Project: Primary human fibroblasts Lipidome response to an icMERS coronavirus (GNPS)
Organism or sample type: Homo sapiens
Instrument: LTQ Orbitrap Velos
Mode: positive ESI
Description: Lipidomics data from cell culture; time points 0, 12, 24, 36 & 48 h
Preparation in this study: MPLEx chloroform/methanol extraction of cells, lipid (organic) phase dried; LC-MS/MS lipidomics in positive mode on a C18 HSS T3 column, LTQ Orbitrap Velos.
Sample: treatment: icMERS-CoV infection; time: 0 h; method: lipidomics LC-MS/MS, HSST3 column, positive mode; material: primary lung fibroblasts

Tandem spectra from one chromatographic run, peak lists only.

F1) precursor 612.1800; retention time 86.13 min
(357.0661) 1000
(355.0684) 636
(356.0685) 388
(221.0834) 285
(149.0443) 244
(285.0084) 240
(287.0055) 190
(239.0938) 176
(299.0602) 169
(301.0583) 144
(417.0331) 136
(402.9812) 136
(223.0800) 129
(281.0499) 116
(283.0470) 107
(286.0082) 90
(241.0910) 69
(222.0837) 66
(420.9924) 64
(300.0606) 63
(283.2621) 49
(167.0545) 48
(151.0407) 47
(282.0497) 47
(346.9736) 45
(266.9968) 44
(240.0943) 44
(400.9814) 43

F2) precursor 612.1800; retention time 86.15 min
(357.0771) 1000
(355.0800) 568
(356.0632) 374
(595.4945) 121
(579.1401) 116
(594.5400) 88
(283.1631) 55
(281.1145) 51
(593.5256) 46
(373.1459) 43
(371.1761) 41

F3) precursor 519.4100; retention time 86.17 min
(501.4787) 1000
(502.4181) 247
(459.4478) 231
(503.2609) 170
(281.1151) 153
(461.3591) 116
(457.2561) 90
(463.4733) 89
(484.4207) 84
(351.3090) 80
(431.3669) 79
(483.4236) 78
(445.2486) 72
(510.9977) 65
(475.2328) 63
(434.1597) 61
(460.4884) 58
(332.3271) 55
(477.9037) 53
(418.1648) 47
(315.0819) 43
(429.4890) 42

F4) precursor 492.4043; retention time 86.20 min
(447.3882) 1000
(474.3849) 773
(475.3977) 380
(432.3141) 150
(433.3797) 142
(434.3029) 138
(343.1092) 133
(457.2689) 107
(449.3156) 76
(405.1153) 75
(392.8981) 75
(350.1432) 63
(456.3712) 57
(349.4175) 56
(321.1814) 48
(365.2036) 48
(429.1751) 45
(180.0415) 42
(394.1819) 42
(411.2297) 42
(418.2609) 41

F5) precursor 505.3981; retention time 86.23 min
(487.4222) 1000
(488.3935) 297
(445.3922) 275
(497.0560) 264
(417.2968) 251
(283.1028) 152
(421.2423) 119
(446.2667) 116
(469.4940) 95
(447.4181) 89
(459.5593) 76
(282.0457) 72
(431.4586) 65
(281.0905) 64
(462.1597) 63
(433.4908) 61
(470.4255) 59
(405.2887) 55
(393.4514) 54
(355.1355) 53
(415.3817) 53
(463.3963) 52
(363.1643) 52
(420.1376) 52
(428.2189) 51
(299.2498) 51
(377.6798) 51
(407.3986) 51
(253.1935) 47
(489.2017) 46
(277.3345) 44
(123.1641) 43
(429.3971) 41

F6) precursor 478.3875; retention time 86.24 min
(419.8515) 1000
(360.8386) 365
(322.9128) 340
(304.9036) 155
(418.8558) 117
(263.8996) 81
(95.0847) 50
(334.3232) 48
(106.8753) 45
(461.4127) 42

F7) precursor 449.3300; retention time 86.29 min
(431.3584) 1000
(290.1443) 673
(141.1185) 587
(291.1984) 567
(142.1555) 445
(289.0680) 339
(389.2591) 325
(309.2026) 250
(308.2843) 238
(85.0310) 205
(413.4197) 197
(432.4008) 193
(433.2560) 158
(405.4502) 118
(100.0956) 113
(391.2833) 112
(393.2596) 105
(143.0831) 98
(440.3958) 97
(149.1108) 90
(361.2374) 87
(403.3372) 80
(277.3492) 66
(345.0714) 62
(333.3053) 60
(253.3132) 55
(287.2429) 55
(291.9118) 53
(421.3866) 52
(337.1246) 51
(367.4393) 45
(321.2456) 41
(365.1320) 41
(390.2640) 41

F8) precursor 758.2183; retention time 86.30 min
(184.0726) 1000
(299.0605) 977
(149.0442) 890
(359.0270) 667
(281.0500) 636
(221.0833) 405
(341.0164) 392
(225.0420) 355
(344.9750) 352
(285.0084) 268
(415.0350) 265
(355.0681) 223
(239.0940) 209
(167.0547) 191
(326.9636) 97
(147.0650) 68
(266.9967) 68
(400.9804) 62
(207.0313) 59
(324.9865) 51

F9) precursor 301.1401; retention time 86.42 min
(283.1884) 1000
(240.1681) 586
(241.1296) 307
(259.2225) 265
(245.1593) 263
(284.1794) 228
(255.2396) 214
(257.3011) 125
(171.0941) 112
(265.0915) 88
(226.1322) 83
(217.2306) 69
(205.1013) 69
(258.0534) 54
(169.0637) 52
(154.1653) 47
(273.2405) 44
(201.1154) 42
(182.9722) 41

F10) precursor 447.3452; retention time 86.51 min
(289.1419) 1000
(141.1231) 720
(307.1871) 307
(85.0956) 203
(99.1041) 171
(431.0995) 60
(288.0875) 49
(149.0310) 43

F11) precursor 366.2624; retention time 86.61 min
(348.2363) 1000
(349.3107) 662
(306.3231) 288
(308.2547) 272
(330.2386) 183
(331.3004) 167
(307.2691) 135
(321.2301) 132
(320.3252) 122
(309.0785) 106
(239.1133) 99
(238.2152) 74
(279.1103) 66
(292.2729) 65
(123.1468) 64
(282.2952) 64
(310.3504) 63
(280.0865) 61
(337.8338) 57
(324.3732) 53
(286.1638) 52
(303.2079) 51
(278.1025) 50
(180.1298) 44
(312.2584) 43
(304.2119) 42
(325.1705) 41

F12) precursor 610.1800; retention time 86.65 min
(355.0688) 1000
(221.0836) 256
(285.0087) 255
(299.0607) 186
(149.0444) 162
(239.0940) 133
(281.0502) 130
(400.9833) 116
(415.0352) 92
(418.9941) 64
(591.6616) 57
(353.3960) 53
(266.9980) 47
(297.3337) 47
(344.9756) 44

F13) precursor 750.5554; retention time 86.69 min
(732.6206) 1000
(690.5906) 482
(733.7589) 475
(387.3863) 290
(704.8529) 282
(691.5063) 168
(705.8176) 148
(390.3833) 144
(665.2267) 143
(630.5380) 137
(741.2391) 134
(601.3555) 132
(666.3934) 120
(597.6072) 112
(736.3105) 107
(364.3242) 105
(602.6283) 104
(575.7995) 102
(631.5426) 99
(714.0231) 98
(707.9418) 96
(561.5328) 96
(687.7910) 91
(652.0526) 90
(674.5781) 89
(675.4983) 89
(661.5802) 86
(514.4640) 84
(715.0096) 80
(382.4191) 79
(517.7062) 75
(640.5070) 74
(622.4274) 73
(659.6036) 68
(366.4227) 67
(361.3253) 66

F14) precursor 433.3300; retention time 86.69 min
(98.9839) 1000
(210.9493) 261
(208.9523) 194
(149.0225) 43

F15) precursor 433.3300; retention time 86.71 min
(320.9801) 1000
(322.9461) 693
(275.1683) 521
(415.3577) 427
(289.0674) 392
(416.2885) 298
(141.1159) 278
(127.0308) 264
(85.0685) 171
(293.1678) 125
(319.0018) 117
(210.9587) 109
(149.0862) 98
(208.9229) 94
(321.9769) 77
(375.3195) 58
(99.0931) 56
(373.3522) 56
(307.2698) 52
(349.1979) 44
(154.1255) 43

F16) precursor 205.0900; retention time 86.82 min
(149.1513) 1000
(188.1662) 343
(169.0228) 277
(164.0807) 174
(111.1434) 141
(169.9776) 85
(147.1861) 80
(177.2245) 76
(162.0880) 61
(186.2188) 54
(178.0862) 49

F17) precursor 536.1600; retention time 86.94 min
(299.0607) 1000
(281.0502) 716
(415.0351) 633
(149.0444) 459
(359.0273) 158
(476.8687) 155
(344.9753) 122
(221.0836) 115
(167.0549) 112
(341.0165) 110
(223.0627) 109
(503.1057) 96
(417.8556) 70
(239.0940) 54
(147.0651) 44

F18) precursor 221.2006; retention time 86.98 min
(203.2037) 1000
(118.1519) 222
(161.0159) 176
(193.2020) 171
(204.2267) 159
(179.0449) 158
(163.1570) 145
(149.1431) 103
(104.1060) 81
(162.0276) 76
(177.1213) 71
(175.1193) 70
(125.1239) 56
(133.1719) 46
(165.0508) 42

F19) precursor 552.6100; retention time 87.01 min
(534.6952) 1000
(535.6802) 615
(296.3602) 483
(496.3632) 231
(313.2773) 164
(297.3474) 137
(492.4019) 69
(467.3163) 55
(494.4565) 53

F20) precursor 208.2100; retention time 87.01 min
(166.1581) 1000

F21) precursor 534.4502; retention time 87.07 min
(474.8718) 1000
(415.8593) 376
(385.1761) 310
(534.4435) 268
(347.9211) 259
(492.8792) 258
(475.8694) 193
(300.9096) 153
(372.8397) 128
(106.8760) 125
(318.9206) 123
(168.1320) 107
(253.9635) 106
(491.5978) 103
(447.9566) 100
(106.9724) 96

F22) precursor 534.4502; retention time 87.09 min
(516.5121) 1000
(517.4353) 981
(385.2036) 401
(474.6575) 385
(475.5459) 343
(473.8360) 207
(449.1801) 185
(498.8220) 169
(525.4189) 149
(460.4450) 126
(499.6828) 120
(488.5246) 115
(472.4104) 105
(518.4773) 100
(243.2220) 98
(212.1974) 91
(492.6583) 88
(428.8280) 78
(379.4334) 78
(421.3834) 75
(439.2708) 71
(294.0750) 70
(447.4161) 67
(446.4712) 67
(388.3707) 66
(479.3701) 65
(386.4551) 65
(371.2890) 62
(390.0160) 62
(477.3717) 59
(453.2664) 57
(330.9984) 55
(387.1596) 55
(291.2752) 54
(451.4391) 52
(415.3753) 51

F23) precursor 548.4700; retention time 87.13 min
(530.5229) 1000
(531.5112) 972
(475.5733) 789
(489.3905) 273
(490.3849) 205
(488.4800) 186
(474.7237) 173
(463.1193) 141
(471.4103) 136
(485.4478) 132
(362.2770) 124
(405.4577) 99
(464.1691) 97
(491.4904) 97
(305.2349) 88
(504.4128) 84
(513.4183) 81
(447.7296) 77
(341.3665) 76
(540.6326) 74
(492.4271) 72
(381.3387) 72
(418.3174) 67
(306.1555) 67
(532.3309) 65
(436.6730) 63
(379.2914) 63
(472.7103) 63
(375.3109) 62
(398.2483) 61
(520.5861) 58
(503.3746) 57
(389.4308) 56
(435.4021) 52
(512.4605) 52
(377.3171) 50

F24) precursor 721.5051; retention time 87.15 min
(703.4081) 1000
(704.5635) 858
(661.6418) 452
(595.4396) 404
(660.7095) 251
(705.5383) 245
(464.2472) 214
(606.6675) 213
(663.4076) 212
(596.8091) 194
(575.5665) 181
(677.5607) 180
(712.3915) 180
(685.6853) 173
(507.4056) 172
(686.6403) 151
(465.4234) 142
(577.4039) 139
(449.3221) 128
(643.5106) 128
(489.3285) 125
(503.4747) 121
(533.7661) 120
(562.9822) 120
(509.4013) 120
(433.3712) 116
(549.6768) 108
(617.5375) 108
(619.4558) 104
(678.5858) 103
(437.2392) 101
(636.9185) 100
(574.7238) 100
(658.7910) 98
(294.1048) 97
(659.6827) 97

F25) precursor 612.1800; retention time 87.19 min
(357.0658) 1000
(355.0684) 628
(356.0689) 367
(221.0833) 291
(285.0083) 230
(149.0442) 224
(287.0055) 177
(239.0942) 157
(301.0574) 156
(402.9810) 153
(299.0598) 147
(223.0797) 103
(281.0497) 100
(283.0470) 95
(286.0089) 93
(417.0327) 91
(300.0613) 82
(222.0838) 76
(420.9913) 72
(241.0904) 61
(151.0410) 55
(240.0942) 52
(283.2618) 52
(167.0548) 48
(400.9823) 42

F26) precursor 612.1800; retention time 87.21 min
(357.0840) 1000
(355.0616) 557
(356.0905) 340
(594.8472) 112
(579.2581) 76
(373.1581) 62
(283.0937) 53
(281.0262) 51
(593.9324) 43
(221.0220) 43

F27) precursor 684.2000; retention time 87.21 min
(359.0269) 1000
(341.0163) 647
(355.0684) 627
(552.6053) 542
(429.0872) 370
(221.0833) 345
(225.0420) 284
(149.0443) 273
(239.0939) 214
(285.0087) 202
(299.0605) 176
(281.0504) 126
(400.9825) 117
(132.1379) 88
(167.0550) 74
(418.9937) 67
(475.0017) 62
(223.0627) 51

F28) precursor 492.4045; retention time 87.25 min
(447.3568) 1000
(474.4250) 794
(475.4318) 555
(434.2641) 202
(432.4241) 196
(343.2787) 180
(483.3729) 125
(435.2158) 125
(350.1747) 122
(457.4367) 113
(433.3858) 101
(404.7892) 100
(456.5387) 92
(193.0060) 76
(394.3799) 73
(451.2249) 72
(325.2726) 68
(448.1655) 66
(320.3850) 63
(346.1420) 56
(484.1923) 52
(450.3874) 51
(295.3201) 51
(360.1453) 51
(304.3000) 51
(221.1843) 48
(302.3574) 48
(420.4398) 47
(365.2116) 44
(349.2470) 43
(429.2906) 42
(413.1232) 42
(445.6561) 40

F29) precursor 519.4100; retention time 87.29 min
(501.4347) 1000
(502.3830) 344
(461.3575) 189
(459.2650) 170
(503.2293) 122
(477.2946) 120
(281.1978) 107
(445.3151) 94
(419.4626) 90
(434.2009) 82
(460.2152) 75
(476.4479) 63
(483.5015) 55
(351.1111) 53
(403.3788) 53
(475.4049) 53
(437.0044) 52
(361.3084) 41

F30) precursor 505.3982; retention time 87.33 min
(487.5526) 1000
(488.4188) 277
(496.8349) 275
(445.4337) 259
(447.2924) 182
(461.5466) 149
(281.1068) 131
(417.1491) 130
(283.1392) 119
(221.1414) 108
(469.5535) 87
(282.1324) 86
(179.1658) 68
(420.0095) 68
(475.2838) 60
(446.3571) 58
(489.5237) 51
(251.1502) 49
(249.2016) 49
(428.3492) 47
(343.2401) 46
(396.4418) 45
(391.0361) 44
(355.1902) 43
(203.0951) 43
(293.2696) 41

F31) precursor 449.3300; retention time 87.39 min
(431.3362) 1000
(291.1258) 650
(290.1258) 646
(142.1627) 512
(141.0444) 509
(289.1849) 320
(309.2443) 280
(308.2584) 233
(433.1585) 217
(432.2565) 162
(307.2245) 157
(99.1149) 136
(389.3329) 136
(391.4504) 122
(405.2683) 89
(414.2636) 87
(149.0453) 86
(387.4646) 85
(393.2626) 74
(343.2151) 74
(349.2079) 73
(150.0072) 71
(365.2440) 70
(413.4838) 66
(123.1623) 62
(288.3327) 61
(332.1414) 53

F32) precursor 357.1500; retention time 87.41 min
(339.3980) 1000
(245.2828) 850
(340.2859) 533
(297.1369) 485
(115.0220) 372
(321.2691) 271
(133.0862) 216
(269.1463) 188
(154.1139) 177
(209.2493) 141
(283.2680) 138
(311.2513) 108
(277.3362) 94
(282.1461) 92
(223.1956) 92
(316.1770) 85
(257.3059) 85
(271.3124) 84
(313.3677) 78
(226.2405) 77
(237.2812) 75
(205.2332) 72
(255.1839) 65
(327.2957) 65
(281.2803) 64
(279.2912) 64
(251.2185) 62
(348.7488) 55
(338.3966) 53
(314.1540) 51
(315.3517) 49
(240.1136) 48
(301.1135) 44
(265.2994) 44
(325.3835) 42
(119.0383) 41

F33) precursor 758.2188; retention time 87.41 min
(184.0725) 1000
(299.0603) 963
(359.0267) 730
(149.0442) 637
(281.0499) 565
(415.0346) 535
(341.0160) 448
(221.0833) 419
(355.0683) 411
(225.0419) 303
(239.0939) 233
(344.9740) 182
(167.0545) 161
(429.0863) 128
(285.0086) 102
(283.2615) 65
(474.9969) 50
(147.0650) 45
(326.9633) 42

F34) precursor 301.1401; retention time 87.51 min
(283.2511) 1000
(245.1484) 256
(255.1593) 150
(243.1522) 128
(259.0337) 116
(258.1935) 112
(199.1074) 105
(157.0066) 102
(186.2043) 98
(284.3367) 92
(187.0928) 87
(237.1204) 85
(191.1446) 77
(163.0896) 66
(231.0585) 65
(232.1068) 61
(242.1450) 55
(199.7764) 51
(230.1543) 48
(256.1792) 44
(171.2018) 43
(227.1822) 42
(143.0382) 42

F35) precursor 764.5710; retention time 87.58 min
(746.6831) 1000
(747.5696) 785
(679.5184) 445
(729.6317) 373
(704.3374) 366
(705.0942) 301
(663.8569) 258
(640.8430) 256
(577.4417) 252
(623.5986) 241
(728.5667) 222
(504.1769) 211
(680.5261) 185
(740.6877) 170
(693.1050) 170
(678.8203) 169
(720.6465) 164
(285.1042) 158
(744.0092) 148
(579.8385) 133
(662.6718) 131
(682.6362) 129
(643.4863) 124
(431.0526) 123
(593.8212) 122
(283.2371) 120
(737.4092) 118
(563.5653) 116
(685.2480) 115
(603.6808) 114
(649.2751) 111
(591.8755) 111
(247.3113) 110
(660.5540) 104
(509.2905) 101
(708.8346) 99

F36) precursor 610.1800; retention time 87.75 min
(355.0687) 1000
(285.0086) 258
(221.0835) 253
(299.0606) 214
(149.0443) 169
(239.0940) 146
(281.0501) 135
(400.9832) 105
(415.0351) 101
(591.6611) 65
(418.9937) 64
(353.3957) 47
(266.9980) 46
(344.9752) 44
(297.3334) 42

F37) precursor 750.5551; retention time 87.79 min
(732.6915) 1000
(690.5847) 277
(387.3422) 255
(691.6991) 231
(733.5306) 223
(742.0439) 210
(675.2135) 192
(663.7107) 189
(705.4854) 159
(390.2603) 152
(707.7603) 148
(522.5952) 140
(626.9751) 138
(601.1691) 131
(620.6919) 129
(714.5410) 128
(646.4998) 113
(706.5625) 107
(652.5552) 104
(692.5562) 101
(609.6141) 96
(743.3142) 94
(595.2449) 92
(364.4144) 87
(495.7230) 79
(577.4825) 78
(397.4630) 67
(676.5001) 67
(528.3016) 67
(445.3834) 65
(586.5493) 64
(446.4364) 63
(715.8495) 61
(580.4905) 61
(361.2251) 59
(718.5496) 59

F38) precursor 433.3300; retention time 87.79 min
(98.9839) 1000
(210.9493) 256
(208.9522) 193

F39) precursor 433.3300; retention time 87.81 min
(320.9687) 1000
(322.9467) 771
(275.0791) 448
(289.1431) 441
(141.1129) 323
(415.3583) 295
(416.3509) 291
(85.0621) 166
(293.1623) 166
(307.2047) 112
(321.9048) 110
(149.0541) 104
(210.9576) 89
(323.9573) 79
(319.0067) 76
(209.0797) 71
(99.0815) 66
(375.2559) 57
(373.4076) 54
(389.3398) 48
(320.0900) 41
(345.2070) 41

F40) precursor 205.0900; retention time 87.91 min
(187.0785) 1000
(149.1217) 575
(144.9834) 527
(164.0018) 348
(188.0999) 327
(147.0323) 263
(161.9642) 237
(121.0974) 196
(133.0498) 163
(107.0773) 117
(109.1131) 96
(201.0169) 90
(135.1086) 81
(94.9682) 71
(202.2549) 57
(177.0873) 52
(123.1448) 51
(170.0227) 48
